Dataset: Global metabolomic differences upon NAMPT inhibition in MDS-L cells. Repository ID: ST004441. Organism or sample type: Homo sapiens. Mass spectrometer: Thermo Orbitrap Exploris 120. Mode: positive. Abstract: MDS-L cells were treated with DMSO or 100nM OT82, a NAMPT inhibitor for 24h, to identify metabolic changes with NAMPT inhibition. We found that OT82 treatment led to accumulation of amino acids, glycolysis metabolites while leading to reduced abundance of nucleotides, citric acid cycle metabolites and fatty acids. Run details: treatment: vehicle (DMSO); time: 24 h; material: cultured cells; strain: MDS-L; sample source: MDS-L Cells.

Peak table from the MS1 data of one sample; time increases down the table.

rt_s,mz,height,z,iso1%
102,100.040,5.7e4,-,-
102,464.082,2.7e4,-,-
102,128.042,4.1e4,-,-
102,160.060,2.4e4,-,-
103,110.522,8.0e4,-,-
103,242.100,1.5e5,-,-
103,173.078,2.5e5,-,-
103,178.123,6.8e4,-,-
103,184.485,3.8e4,-,-
103,187.096,3.0e4,-,-
103,156.102,2.9e4,-,-
103,112.519,7.9e4,-,-
103,208.133,5.2e4,-,-
103,151.097,3.6e4,-,-
104,143.034,1.1e5,-,-
104,271.227,4.9e4,-,-
104,147.031,4.4e4,-,-
104,162.076,2.5e4,-,-
104,243.183,7.6e4,-,-
104,184.058,5.8e4,-,-
104,263.684,2.2e5,-,-
104,256.850,1.1e5,-,-
104,302.196,8.7e4,-,-
104,230.140,6.4e4,-,-
104,351.243,5.2e4,-,-
104,621.444,4.2e5,-,-
104,621.319,3.8e5,-,-
104,623.444,3.4e5,-,-
104,709.648,3.4e5,-,-
104,621.570,3.1e5,-,-
104,623.318,2.7e5,-,-
104,830.421,2.5e5,1,60
104,712.793,2.5e5,-,-
104,623.193,2.4e5,2,67
104,827.756,2.1e5,-,-
104,267.784,1.4e5,-,-
104,334.479,1.1e5,-,-
104,263.935,1.1e5,-,-
104,90.009,1.0e5,-,-
104,101.012,9.2e4,-,-
104,192.138,8.5e4,-,-
104,334.730,8.3e4,-,-
104,267.985,7.3e4,-,-
104,210.112,6.9e4,-,-
104,324.821,3.5e4,-,-
104,92.503,3.3e4,-,-
105,830.589,4.6e5,3,125
105,217.105,4.6e5,-,-
105,712.650,4.5e5,-,-
105,232.154,3.9e5,1,11
105,706.083,2.6e5,-,-
105,623.569,2.5e5,-,-
105,706.226,2.3e5,-,-
105,711.934,2.1e5,1,49
105,195.123,1.8e5,-,-
105,708.655,1.7e5,-,-
105,708.511,1.6e5,-,-
105,110.522,1.2e5,-,-
105,166.086,1.1e5,-,-
105,823.931,1.1e5,-,-
105,623.067,9.1e4,-,-
105,619.948,8.3e4,-,-
105,324.420,7.4e4,-,-
105,490.818,7.1e4,-,-
105,238.431,6.8e4,-,-
105,301.888,5.9e4,-,-
105,222.112,4.5e4,-,-
105,150.458,3.2e4,-,-
105,285.400,2.4e4,-,-
105,708.225,1.8e5,-,-
105,708.368,1.8e5,-,-
105,101.509,1.7e5,-,-
105,826.429,1.3e5,-,-
105,826.262,1.3e5,-,-
105,314.092,1.1e5,-,-
105,508.828,1.0e5,-,-
105,273.097,9.1e4,-,-
105,826.596,8.0e4,-,-
105,299.946,7.5e4,-,-
105,304.864,6.7e4,-,-
105,181.988,4.6e4,-,-
105,173.030,4.1e4,-,-
105,217.998,2.8e4,-,-
105,336.887,1.0e5,-,-
105,112.520,1.0e5,-,-
105,170.469,8.6e4,-,-
105,299.695,8.4e4,-,-
105,133.975,7.1e4,-,-
105,148.958,6.5e4,-,-
105,270.910,6.5e4,-,-
105,826.763,5.5e4,-,-
105,169.977,4.7e4,-,-
106,292.192,4.5e5,2,30
106,294.861,4.3e5,3,60
106,292.443,3.2e5,-,-
106,290.591,2.4e5,-,-
106,290.791,2.3e5,-,-
106,362.987,2.0e5,-,-
106,256.175,1.8e5,-,-
106,347.226,1.7e5,-,-
